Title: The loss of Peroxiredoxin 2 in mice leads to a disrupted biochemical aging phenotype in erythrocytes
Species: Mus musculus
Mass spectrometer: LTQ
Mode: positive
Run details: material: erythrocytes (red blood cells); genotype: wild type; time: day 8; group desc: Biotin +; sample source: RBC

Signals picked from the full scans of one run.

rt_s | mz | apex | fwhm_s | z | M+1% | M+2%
328 | 634.5 | 1.5e5 | 3 | 1 | 46 | 29
328 | 551.3 | 1.1e5 | 2 | 1 | 40 | -
328 | 318.1 | 1.1e5 | 3 | - | - | -
328 | 529.2 | 9.6e4 | 2 | - | - | -
328 | 530.2 | 7.9e4 | 2 | - | - | -
328 | 323.4 | 2.5e5 | 3 | - | - | -
328 | 411.3 | 1.2e5 | 13 | - | - | -
328 | 507.3 | 1.2e5 | 2 | 1 | 26 | -
328 | 381.5 | 7.8e4 | 2 | - | - | -
329 | 307.0 | 1.6e6 | 2 | 1 | 21 | 4
329 | 329.3 | 4.3e5 | 2 | 1 | 31 | -
329 | 365.8 | 3.6e5 | 2 | 1 | 26 | -
329 | 391.1 | 1.4e5 | 18 | - | - | -
329 | 370.2 | 1.3e5 | 2 | 1 | 41 | -
329 | 375.3 | 8.3e4 | 2 | - | - | -
329 | 326.2 | 7.7e4 | 2 | - | - | -
329 | 470.2 | 5.7e5 | 2 | 1 | 29 | -
329 | 475.4 | 1.2e5 | 2 | - | - | -
330 | 528.2 | 2.9e5 | 2 | - | - | -
330 | 828.6 | 1.6e5 | 2 | 1 | 64 | -
330 | 830.6 | 9.1e4 | 2 | 1 | 33 | -
330 | 500.0 | 7.5e4 | 4 | - | - | -
330 | 302.1 | 1.3e5 | 2 | - | - | -
330 | 303.2 | 9.9e4 | 2 | - | - | -
330 | 320.2 | 9.0e4 | 3 | - | - | -
331 | 428.1 | 9.8e5 | 2 | 1 | 26 | 5
331 | 496.3 | 6.0e5 | 2 | 1 | 29 | -
331 | 433.4 | 2.3e5 | 2 | - | - | -
331 | 518.3 | 2.1e5 | 2 | 1 | 34 | -
331 | 361.4 | 1.1e5 | 4 | - | - | -
331 | 362.0 | 5.0e5 | 2 | 1 | 22 | -
331 | 420.2 | 2.8e5 | 2 | 1 | 22 | -
331 | 425.4 | 2.5e5 | 1 | - | - | -
331 | 454.1 | 2.4e5 | 2 | 1 | 29 | -
331 | 427.5 | 2.1e5 | 2 | - | - | -
332 | 680.0 | 2.0e5 | 4 | - | - | -
332 | 367.3 | 1.5e5 | 3 | - | - | -
332 | 345.2 | 1.2e5 | 3 | - | - | -
332 | 544.3 | 2.4e5 | 2 | 1 | 27 | -
332 | 663.3 | 1.9e5 | 4 | 1 | 56 | 27
332 | 522.3 | 1.4e5 | 2 | 1 | 47 | -
332 | 332.2 | 1.3e5 | 2 | - | - | -
333 | 756.5 | 3.8e6 | 2 | 1 | 42 | 11
333 | 530.2 | 9.4e5 | 2 | 1 | 30 | 10
333 | 480.1 | 5.7e5 | 2 | 1 | 28 | 9
333 | 832.5 | 2.6e5 | 2 | 1 | 60 | -
333 | 816.5 | 1.7e5 | 2 | 1 | 42 | 22
333 | 552.3 | 1.5e5 | 2 | - | - | -
333 | 824.3 | 1.5e5 | 2 | 1 | 50 | -
333 | 810.4 | 1.3e5 | 4 | 1 | 55 | -
333 | 502.3 | 1.3e5 | 2 | - | - | -
333 | 356.2 | 1.1e5 | 3 | - | - | -
333 | 681.0 | 1.0e5 | 4 | 1 | 68 | -
333 | 463.5 | 8.4e4 | 3 | - | - | -
333 | 766.4 | 8.2e4 | 2 | 1 | 64 | -
333 | 517.6 | 7.3e4 | 3 | - | - | -
333 | 518.4 | 3.8e5 | 2 | 1 | 26 | -
333 | 464.2 | 2.6e5 | 3 | 1 | 31 | 23
333 | 469.5 | 1.1e5 | 2 | - | - | -
333 | 856.5 | 8.5e4 | 2 | 1 | 55 | -
333 | 243.2 | 8.0e4 | 2 | - | - | -
333 | 768.3 | 7.9e4 | 6 | 1 | 72 | -
334 | 496.3 | 5.8e5 | 2 | 1 | 27 | 9
334 | 340.2 | 1.0e5 | 2 | - | - | -
334 | 336.2 | 7.2e4 | 2 | - | - | -
334 | 442.2 | 1.3e6 | 2 | 1 | 27 | 7
334 | 447.3 | 1.8e5 | 2 | 1 | 30 | -
335 | 734.5 | 2.1e6 | 7 | 1 | 41 | 12
337 | 806.4 | 1.0e5 | 5 | 1 | 48 | 29
337 | 703.4 | 2.9e5 | 4 | 1 | 44 | 13
338 | 456.2 | 8.2e6 | 2 | 1 | 25 | 5
338 | 461.4 | 8.4e5 | 2 | 1 | 28 | 5
338 | 439.2 | 3.7e5 | 2 | 1 | 25 | -
338 | 497.9 | 1.7e5 | 3 | 1 | 30 | 10
338 | 897.9 | 1.1e5 | 3 | 1 | 64 | -
338 | 731.5 | 8.1e4 | 5 | - | - | -
339 | 752.5 | 1.3e5 | 3 | 1 | 51 | -
339 | 755.7 | 7.2e4 | 3 | - | - | -
340 | 330.1 | 1.2e5 | 2 | 1 | 22 | 13
341 | 781.5 | 1.4e5 | 1 | - | - | -
341 | 419.1 | 1.3e5 | 7 | 1 | 44 | 14
342 | 783.5 | 4.2e5 | 9 | - | - | -
343 | 470.2 | 1.7e6 | 2 | 1 | 27 | 5
343 | 760.5 | 1.5e6 | 7 | 1 | 44 | 13
343 | 475.4 | 2.2e5 | 2 | 1 | 37 | -
344 | 790.3 | 2.0e5 | 4 | 1 | 53 | -
344 | 524.4 | 7.2e4 | 2 | 1 | 41 | -
345 | 548.1 | 3.2e5 | 2 | 1 | 34 | 11
345 | 794.3 | 2.2e5 | 5 | 1 | 55 | 23
346 | 839.7 | 1.0e5 | 4 | - | - | -
346 | 718.3 | 9.0e4 | 6 | 1 | 50 | 19
347 | 782.5 | 9.1e5 | 8 | - | - | -
347 | 440.0 | 2.6e5 | 2 | 1 | 26 | -
347 | 804.5 | 1.7e5 | 4 | 1 | 51 | 16
347 | 370.1 | 1.5e5 | 2 | 1 | 30 | -
347 | 784.5 | 1.3e5 | 9 | 1 | 27 | -
348 | 484.1 | 1.7e6 | 2 | 1 | 29 | 5
348 | 489.4 | 2.0e5 | 3 | 1 | 35 | 7
348 | 868.7 | 1.0e5 | 5 | - | - | -
349 | 868.3 | 7.3e4 | 4 | 1 | 43 | -
349 | 740.3 | 2.6e5 | 4 | 1 | 42 | 12
351 | 810.5 | 7.2e5 | 5 | 1 | 55 | 20
351 | 370.0 | 2.7e5 | 2 | 1 | 26 | 8
351 | 809.8 | 3.0e5 | 4 | - | - | -
351 | 101.2 | 8.2e4 | 46 | - | - | -
352 | 786.5 | 1.8e5 | 5 | - | - | -
352 | 897.7 | 7.2e4 | 4 | 1 | 30 | -
352 | 832.5 | 5.5e5 | 2 | 1 | 46 | 14
352 | 808.5 | 2.5e5 | 3 | - | - | -
352 | 768.3 | 2.4e5 | 5 | 1 | 47 | 17
352 | 830.5 | 9.4e4 | 2 | - | - | -
352 | 831.6 | 9.1e4 | 3 | - | - | -
352 | 744.3 | 8.2e4 | 6 | 1 | 49 | -
352 | 181.1 | 7.1e4 | 13 | - | - | -
353 | 394.5 | 1.1e5 | 4 | - | - | -
354 | 391.1 | 2.9e6 | 2 | 1 | 22 | 5
354 | 797.1 | 2.1e6 | 2 | 1 | 28 | -
354 | 798.6 | 6.5e5 | 2 | 1 | 27 | -
354 | 450.0 | 5.1e5 | 2 | 1 | 33 | 6
354 | 407.5 | 4.6e5 | 2 | - | - | -
354 | 413.3 | 3.4e5 | 2 | 1 | 29 | 7
354 | 804.0 | 3.3e5 | 1 | 1 | 20 | 9
354 | 498.2 | 2.0e5 | 3 | 1 | 44 | 11
354 | 406.5 | 1.2e5 | 3 | - | - | -
354 | 449.3 | 9.1e4 | 2 | - | - | -
354 | 795.4 | 7.3e4 | 3 | - | - | -
354 | 766.3 | 5.5e5 | 5 | 1 | 47 | -
355 | 388.0 | 1.4e5 | 2 | 1 | 21 | -
356 | 758.5 | 1.7e6 | 5 | 1 | 46 | 13
356 | 781.5 | 1.4e5 | 7 | - | - | -
357 | 780.5 | 2.6e5 | 6 | - | - | -
359 | 338.4 | 1.3e5 | 2 | 1 | 27 | -
359 | 426.1 | 1.3e5 | 5 | - | - | -
359 | 731.8 | 8.7e4 | 2 | - | - | -
359 | 417.3 | 8.2e5 | 5 | 1 | 23 | -
359 | 762.5 | 2.7e5 | 5 | 1 | 46 | 17
359 | 701.5 | 1.2e5 | 2 | 1 | 37 | -
359 | 816.5 | 8.9e4 | 7 | - | - | -
360 | 810.2 | 2.9e6 | 2 | - | - | -
360 | 808.7 | 8.0e5 | 3 | - | - | -
360 | 408.6 | 2.5e5 | 3 | - | - | -
360 | 805.3 | 4.5e7 | 3 | - | - | -
360 | 395.1 | 2.8e7 | 3 | 1 | 22 | 4
360 | 453.9 | 1.2e6 | 5 | 1 | 26 | 7
360 | 412.8 | 6.5e5 | 4 | 1 | 18 | -
360 | 826.5 | 3.3e5 | 4 | 1 | 65 | 26
360 | 817.4 | 7.5e4 | 2 | 1 | 63 | -
361 | 811.0 | 1.0e7 | 3 | 1 | 48 | 19
361 | 802.6 | 7.6e5 | 2 | - | - | -
361 | 409.8 | 5.6e5 | 4 | - | - | -
361 | 748.4 | 1.6e5 | 4 | 1 | 26 | -
361 | 825.7 | 1.5e5 | 4 | - | - | -
361 | 411.5 | 4.1e6 | 4 | - | - | -
361 | 807.8 | 2.6e6 | 3 | - | - | -
361 | 785.8 | 5.7e5 | 2 | - | - | -
361 | 409.6 | 4.1e5 | 4 | - | - | -
361 | 784.5 | 4.0e5 | 3 | - | - | -
361 | 801.8 | 2.5e5 | 3 | - | - | -
361 | 792.3 | 1.2e5 | 2 | 1 | 52 | -
361 | 744.3 | 1.1e5 | 2 | 1 | 55 | -
361 | 620.6 | 9.4e4 | 2 | - | - | -
361 | 495.5 | 8.4e4 | 5 | - | - | -
361 | 786.5 | 1.9e6 | 3 | 1 | 45 | 15
361 | 453.3 | 1.9e5 | 2 | - | - | -
362 | 359.3 | 1.6e5 | 15 | - | - | -
362 | 512.2 | 9.4e4 | 2 | 1 | 39 | -
363 | 801.4 | 1.2e5 | 5 | - | - | -
363 | 810.4 | 2.1e5 | 2 | - | - | -
363 | 161.0 | 1.1e5 | 9 | - | - | -
364 | 742.3 | 1.3e5 | 5 | 1 | 58 | -
364 | 803.9 | 1.7e5 | 2 | - | - | -
366 | 409.1 | 8.9e5 | 2 | 1 | 36 | -
366 | 819.3 | 2.0e5 | 2 | 1 | 47 | 26
366 | 200.9 | 1.3e5 | 17 | - | - | -
366 | 818.5 | 8.7e4 | 2 | - | - | -
366 | 174.2 | 8.3e4 | 18 | - | - | -
366 | 833.4 | 7.7e4 | 2 | - | - | -
366 | 425.3 | 7.5e4 | 2 | - | - | -
367 | 355.2 | 1.8e5 | 16 | - | - | -
367 | 200.1 | 7.2e4 | 6 | - | - | -
368 | 206.7 | 1.7e5 | 14 | - | - | -
368 | 328.8 | 7.1e4 | 2 | - | - | -
368 | 172.9 | 6.4e5 | 14 | - | - | -
368 | 174.9 | 3.7e5 | 14 | - | - | -
368 | 177.0 | 2.3e5 | 14 | - | - | -
368 | 789.4 | 1.0e5 | 4 | 1 | 36 | -
368 | 526.2 | 9.1e4 | 5 | - | - | -
368 | 208.0 | 8.9e4 | 8 | - | - | -
368 | 806.9 | 7.6e4 | 3 | - | - | -
369 | 204.7 | 3.1e5 | 14 | - | - | -
369 | 484.0 | 2.6e5 | 2 | 1 | 27 | 10
369 | 167.0 | 1.3e5 | 35 | - | - | -
369 | 176.1 | 9.8e4 | 14 | - | - | -
370 | 411.5 | 3.7e5 | 4 | - | - | -
370 | 810.6 | 8.9e4 | 6 | - | - | -
371 | 410.5 | 1.8e5 | 7 | - | - | -
371 | 206.1 | 1.3e5 | 14 | - | - | -
371 | 180.7 | 9.1e5 | 9 | - | - | -
371 | 194.8 | 3.0e5 | 9 | - | - | -
371 | 391.1 | 2.0e5 | 14 | 1 | 33 | -
371 | 784.4 | 1.7e5 | 4 | 1 | 39 | -
371 | 208.7 | 1.7e5 | 12 | - | - | -
372 | 148.9 | 4.7e5 | 9 | - | - | -
372 | 394.5 | 2.1e5 | 4 | - | - | -
372 | 302.7 | 7.6e4 | 10 | - | - | -
372 | 354.2 | 8.3e5 | 16 | - | - | -
372 | 198.8 | 2.8e5 | 18 | - | - | -
372 | 338.3 | 1.1e5 | 3 | 1 | 31 | -
372 | 804.7 | 1.1e5 | 3 | - | - | -
372 | 407.5 | 8.3e4 | 7 | - | - | -
373 | 829.3 | 1.9e5 | 5 | - | - | -
373 | 401.4 | 1.3e5 | 3 | 1 | 29 | -
373 | 435.8 | 1.1e5 | 5 | - | - | -
373 | 422.3 | 1.1e5 | 4 | - | - | -
373 | 724.3 | 7.5e4 | 4 | 1 | 34 | -
373 | 435.2 | 1.7e5 | 2 | - | - | -
373 | 834.9 | 8.6e4 | 5 | 1 | 80 | -
373 | 411.9 | 2.2e5 | 8 | - | - | -
373 | 666.1 | 1.2e5 | 2 | 1 | 31 | 20
373 | 805.2 | 1.2e5 | 4 | - | - | -
373 | 834.5 | 8.8e4 | 3 | - | - | -
373 | 807.4 | 7.9e4 | 6 | - | - | -
374 | 101.2 | 1.1e5 | 16 | - | - | -
374 | 194.2 | 7.8e4 | 5 | - | - | -
374 | 307.0 | 8.8e4 | 13 | - | - | -
374 | 828.0 | 7.9e4 | 4 | - | - | -
374 | 163.1 | 7.2e4 | 25 | - | - | -
374 | 423.0 | 6.4e5 | 3 | 1 | 31 | -
374 | 828.9 | 2.3e5 | 4 | - | - | -
374 | 180.1 | 2.1e5 | 4 | - | - | -
374 | 856.9 | 1.6e5 | 3 | - | - | -
374 | 857.9 | 1.5e5 | 3 | - | - | -
374 | 833.6 | 9.0e4 | 5 | - | - | -
375 | 419.0 | 2.1e6 | 4 | 1 | 27 | 6
375 | 829.6 | 3.5e5 | 4 | 1 | 45 | 17
375 | 857.5 | 1.8e5 | 4 | - | - | -
375 | 441.3 | 1.2e5 | 4 | 1 | 37 | 16
375 | 187.0 | 8.6e4 | 11 | - | - | -
375 | 166.1 | 8.3e4 | 32 | - | - | -
375 | 435.4 | 4.9e5 | 4 | - | - | -
375 | 853.0 | 4.3e5 | 3 | 1 | 76 | -
375 | 858.8 | 1.8e5 | 3 | 1 | 27 | -
375 | 204.1 | 9.8e4 | 10 | - | - | -
375 | 436.8 | 9.1e4 | 4 | - | - | -
375 | 155.1 | 8.0e4 | 10 | - | - | -
376 | 806.4 | 1.6e5 | 5 | - | - | -
376 | 851.6 | 7.3e4 | 2 | - | - | -
376 | 477.8 | 7.1e4 | 4 | - | - | -
377 | 164.9 | 3.6e5 | 6 | - | - | -
377 | 764.3 | 1.4e5 | 3 | 1 | 54 | -
377 | 102.2 | 3.3e5 | 22 | 1 | 11 | -
377 | 196.9 | 1.8e5 | 19 | - | - | -
377 | 805.6 | 8.3e4 | 4 | - | - | -
380 | 203.0 | 8.0e4 | 21 | - | - | -
381 | 336.9 | 9.9e4 | 6 | - | - | -
381 | 324.3 | 2.3e5 | 11 | - | - | -
382 | 198.0 | 1.8e5 | 13 | - | - | -
382 | 150.1 | 9.6e4 | 17 | - | - | -
383 | 185.1 | 8.1e4 | 20 | - | - | -
383 | 169.1 | 1.0e5 | 35 | - | - | -
383 | 168.1 | 7.8e4 | 31 | - | - | -
384 | 151.1 | 1.9e5 | 21 | - | - | -
385 | 195.2 | 1.6e5 | 12 | - | - | -
385 | 152.1 | 9.1e4 | 31 | - | - | -
386 | 164.0 | 1.7e5 | 21 | - | - | -
386 | 195.8 | 7.5e5 | 16 | - | - | -
386 | 411.1 | 8.9e4 | 7 | - | - | -
387 | 182.1 | 1.1e5 | 28 | - | - | -
392 | 209.8 | 1.2e5 | 22 | - | - | -
394 | 135.1 | 2.2e5 | 11 | - | - | -
394 | 123.1 | 1.8e5 | 2 | - | - | -
394 | 126.1 | 1.7e5 | 2 | - | - | -
422 | 148.1 | 1.6e5 | 2 | - | - | -
422 | 147.1 | 1.0e5 | 2 | - | - | -
422 | 129.1 | 8.8e4 | 2 | - | - | -
422 | 131.1 | 7.4e4 | 2 | - | - | -
422 | 105.1 | 7.4e4 | 2 | - | - | -
429 | 148.1 | 1.4e5 | 3 | - | - | -
439 | 148.1 | 1.1e5 | 2 | - | - | -
447 | 148.1 | 9.7e4 | 2 | - | - | -
